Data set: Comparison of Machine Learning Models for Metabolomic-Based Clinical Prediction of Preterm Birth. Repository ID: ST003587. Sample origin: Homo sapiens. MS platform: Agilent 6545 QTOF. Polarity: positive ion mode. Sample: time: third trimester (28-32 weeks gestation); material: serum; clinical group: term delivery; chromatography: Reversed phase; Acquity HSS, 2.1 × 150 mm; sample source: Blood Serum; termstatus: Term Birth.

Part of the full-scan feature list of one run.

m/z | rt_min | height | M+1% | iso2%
360.147 | 9.43 | 1.2e3 | - | -
421.117 | 9.43 | 8.2e2 | - | -
419.148 | 9.43 | 7.1e2 | - | -
248.200 | 9.43 | 6.1e2 | - | -
345.181 | 9.43 | 4.9e2 | - | -
220.133 | 9.44 | 2.5e3 | - | -
551.383 | 9.44 | 2.4e3 | 34 | -
418.164 | 9.44 | 1.9e3 | - | -
178.088 | 9.44 | 1.9e3 | 25 | -
453.276 | 9.44 | 1.4e3 | 61 | -
234.185 | 9.44 | 1.2e3 | - | -
157.576 | 9.44 | 1.1e3 | - | -
434.149 | 9.44 | 8.8e2 | - | -
229.099 | 9.44 | 6.5e2 | - | -
383.157 | 9.44 | 4.9e2 | - | -
573.365 | 9.44 | 2.4e3 | 30 | -
258.080 | 9.44 | 1.4e3 | - | -
315.681 | 9.44 | 1.2e3 | 38 | -
231.174 | 9.44 | 9.5e2 | - | -
227.101 | 9.44 | 6.4e2 | - | -
635.335 | 9.44 | 5.9e2 | - | -
203.107 | 9.44 | 5.2e2 | - | -
259.168 | 9.45 | 3.4e3 | 17 | -
305.208 | 9.45 | 2.2e3 | 17 | -
367.208 | 9.45 | 1.8e3 | - | -
329.207 | 9.45 | 1.1e3 | - | -
57.069 | 9.45 | 9.0e2 | - | -
211.126 | 9.45 | 6.8e2 | 40 | -
100.956 | 9.45 | 4.8e2 | - | -
485.145 | 9.46 | 1.2e3 | - | -
325.177 | 9.46 | 9.0e2 | - | -
505.315 | 9.46 | 2.1e3 | 18 | -
478.291 | 9.47 | 7.3e2 | - | -
295.187 | 9.48 | 1.0e3 | - | -
505.817 | 9.48 | 1.2e3 | - | -
502.837 | 9.48 | 6.5e2 | 53 | -
337.103 | 9.49 | 2.2e3 | 22 | -
387.270 | 9.49 | 6.3e2 | - | -
327.191 | 9.50 | 5.1e2 | - | -
319.223 | 9.51 | 8.6e2 | - | -
177.080 | 9.51 | 7.9e2 | - | -
215.582 | 9.51 | 1.3e3 | 25 | -
372.109 | 9.51 | 1.1e3 | - | -
350.127 | 9.51 | 9.2e2 | - | -
250.181 | 9.51 | 7.8e2 | - | -
312.153 | 9.51 | 4.8e2 | - | -
483.303 | 9.52 | 2.9e3 | 46 | -
359.218 | 9.52 | 2.2e3 | 20 | -
715.237 | 9.52 | 1.8e3 | 27 | 50
713.240 | 9.52 | 1.4e3 | 32 | -
310.156 | 9.52 | 1.3e3 | - | -
317.171 | 9.52 | 1.1e3 | - | -
502.291 | 9.52 | 6.6e2 | - | -
341.207 | 9.52 | 3.1e3 | 17 | -
622.419 | 9.53 | 1.4e3 | - | -
480.824 | 9.53 | 6.9e2 | - | -
409.140 | 9.53 | 5.8e2 | - | -
411.138 | 9.53 | 5.2e2 | - | -
277.177 | 9.53 | 7.0e2 | - | -
288.633 | 9.54 | 6.3e2 | - | -
209.153 | 9.55 | 9.2e2 | - | -
200.201 | 9.56 | 8.0e2 | - | -
260.638 | 9.57 | 6.3e2 | - | -
461.289 | 9.57 | 3.2e3 | 51 | -
357.278 | 9.57 | 8.6e2 | - | -
504.304 | 9.57 | 7.5e2 | - | -
482.323 | 9.58 | 1.8e3 | - | -
566.320 | 9.58 | 1.7e3 | 26 | -
458.812 | 9.58 | 7.6e2 | - | -
291.647 | 9.59 | 1.8e3 | 30 | -
450.298 | 9.59 | 5.6e2 | - | -
459.313 | 9.60 | 5.3e2 | - | -
347.160 | 9.61 | 1.2e3 | - | -
168.578 | 9.61 | 1.1e3 | - | -
292.190 | 9.61 | 5.0e2 | - | -
622.389 | 9.62 | 6.8e2 | - | -
189.091 | 9.62 | 5.8e2 | - | -
279.156 | 9.62 | 1.8e3 | - | -
481.275 | 9.62 | 6.9e2 | - | -
677.443 | 9.62 | 6.7e2 | 42 | -
271.137 | 9.63 | 8.5e2 | - | -
284.331 | 9.63 | 4.8e2 | - | -
311.126 | 9.63 | 6.9e2 | - | -
313.096 | 9.64 | 7.7e2 | - | -
293.208 | 9.64 | 4.9e2 | - | -
500.273 | 9.64 | 1.9e3 | 22 | -
363.177 | 9.64 | 1.3e3 | - | -
258.623 | 9.64 | 1.2e3 | 42 | -
359.218 | 9.64 | 1.2e3 | - | -
527.307 | 9.64 | 6.9e2 | - | -
285.102 | 9.64 | 5.3e2 | - | -
367.208 | 9.64 | 5.2e2 | - | -
548.275 | 9.64 | 5.0e2 | - | -
179.106 | 9.65 | 2.5e3 | - | -
600.375 | 9.65 | 1.1e3 | 66 | -
335.218 | 9.65 | 8.5e2 | - | -
485.309 | 9.65 | 6.8e2 | - | -
572.435 | 9.65 | 5.0e2 | - | -
291.231 | 9.65 | 3.4e3 | 21 | -
123.044 | 9.65 | 1.2e3 | - | -
235.168 | 9.65 | 9.9e2 | - | -
201.976 | 9.65 | 5.4e2 | - | -
111.020 | 9.66 | 4.8e2 | - | -
605.385 | 9.67 | 1.2e3 | - | -
437.300 | 9.67 | 5.6e2 | - | -
267.174 | 9.67 | 5.4e2 | - | -
428.285 | 9.67 | 5.2e2 | - | -
524.273 | 9.67 | 1.4e3 | - | -
347.218 | 9.68 | 1.5e3 | 24 | -
578.363 | 9.68 | 1.2e3 | 60 | -
270.623 | 9.68 | 1.2e3 | - | -
293.150 | 9.68 | 7.6e2 | - | -
436.798 | 9.68 | 8.0e2 | - | -
855.562 | 9.69 | 7.2e2 | 42 | -
140.068 | 9.69 | 2.6e3 | - | -
780.505 | 9.69 | 5.7e2 | - | -
275.161 | 9.70 | 6.0e2 | - | -
627.298 | 9.70 | 3.4e3 | - | -
330.117 | 9.70 | 4.9e2 | - | -
590.320 | 9.71 | 3.0e3 | 27 | -
287.130 | 9.71 | 1.4e3 | 31 | -
200.201 | 9.71 | 1.2e3 | - | -
619.255 | 9.71 | 6.2e2 | - | -
303.646 | 9.71 | 6.2e2 | - | -
290.132 | 9.71 | 5.0e2 | - | -
610.308 | 9.72 | 3.6e3 | 25 | -
568.336 | 9.72 | 3.5e3 | 24 | -
288.633 | 9.72 | 2.9e3 | 39 | -
548.299 | 9.72 | 9.4e2 | 61 | -
546.794 | 9.72 | 6.5e2 | 96 | -
281.643 | 9.72 | 5.8e2 | - | -
801.987 | 9.72 | 2.1e3 | 74 | -
604.291 | 9.72 | 1.5e3 | 30 | -
558.293 | 9.72 | 8.5e2 | 50 | -
550.302 | 9.72 | 6.3e2 | 64 | -
271.657 | 9.72 | 6.2e2 | - | -
798.977 | 9.72 | 6.1e2 | 108 | -
325.670 | 9.72 | 6.0e2 | - | -
844.474 | 9.72 | 5.1e2 | 111 | -
564.304 | 9.72 | 4.8e2 | - | -
621.280 | 9.73 | 9.9e2 | 33 | -
551.312 | 9.73 | 2.3e3 | 66 | -
289.631 | 9.73 | 1.3e3 | - | -
287.632 | 9.73 | 1.2e3 | 34 | -
628.298 | 9.73 | 9.4e2 | - | -
563.313 | 9.73 | 5.0e2 | 68 | -
811.537 | 9.74 | 1.4e3 | 36 | -
813.985 | 9.74 | 9.7e2 | 91 | -
560.297 | 9.74 | 5.7e2 | - | -
559.295 | 9.74 | 5.5e2 | - | -
299.218 | 9.74 | 9.2e2 | - | -
634.307 | 9.74 | 7.0e2 | - | -
651.298 | 9.74 | 6.3e2 | - | -
972.575 | 9.74 | 6.3e2 | - | -
300.633 | 9.75 | 8.4e2 | 60 | -
417.263 | 9.76 | 3.4e3 | 12 | -
291.193 | 9.77 | 1.1e3 | - | -
556.349 | 9.78 | 1.7e3 | 57 | -
417.765 | 9.78 | 1.3e3 | 33 | -
236.222 | 9.78 | 5.8e2 | - | -
339.192 | 9.78 | 7.7e2 | - | -
149.024 | 9.78 | 5.4e2 | - | -
233.192 | 9.78 | 4.8e2 | - | -
327.213 | 9.79 | 1.2e3 | - | -
219.196 | 9.79 | 1.1e3 | - | -
255.175 | 9.79 | 8.9e2 | - | -
307.166 | 9.79 | 1.9e3 | 22 | -
325.177 | 9.79 | 9.3e2 | - | -
553.871 | 9.79 | 5.7e2 | - | -
411.270 | 9.80 | 2.6e3 | 23 | -
414.786 | 9.80 | 6.9e2 | - | -
319.223 | 9.80 | 9.4e2 | - | -
454.291 | 9.81 | 9.7e2 | - | -
352.198 | 9.82 | 6.5e2 | - | -
347.161 | 9.83 | 1.3e3 | 29 | -
534.366 | 9.83 | 1.1e3 | - | -
534.337 | 9.83 | 2.3e3 | - | -
767.511 | 9.83 | 2.0e3 | 38 | -
531.858 | 9.83 | 6.4e2 | - | -
202.591 | 9.84 | 8.4e2 | - | -
347.181 | 9.84 | 8.0e2 | - | -
279.195 | 9.84 | 2.2e3 | 19 | -
391.163 | 9.85 | 8.5e2 | - | -
295.189 | 9.85 | 8.2e2 | - | -
437.192 | 9.85 | 8.0e2 | - | -
395.250 | 9.86 | 3.1e3 | 38 | -
263.198 | 9.86 | 1.2e3 | - | -
325.197 | 9.86 | 5.7e2 | - | -
737.500 | 9.87 | 2.2e3 | - | -
534.838 | 9.87 | 1.5e3 | 33 | -
510.347 | 9.89 | 4.8e2 | - | -
738.504 | 9.89 | 7.8e2 | - | -
339.213 | 9.90 | 1.2e3 | - | -
297.146 | 9.90 | 5.3e2 | - | -
381.224 | 9.90 | 6.4e2 | - | -
373.237 | 9.91 | 7.8e2 | - | -
512.323 | 9.92 | 3.1e3 | 52 | -
509.845 | 9.92 | 9.3e2 | - | -
651.409 | 9.93 | 6.2e2 | - | -
309.204 | 9.94 | 6.6e2 | - | -
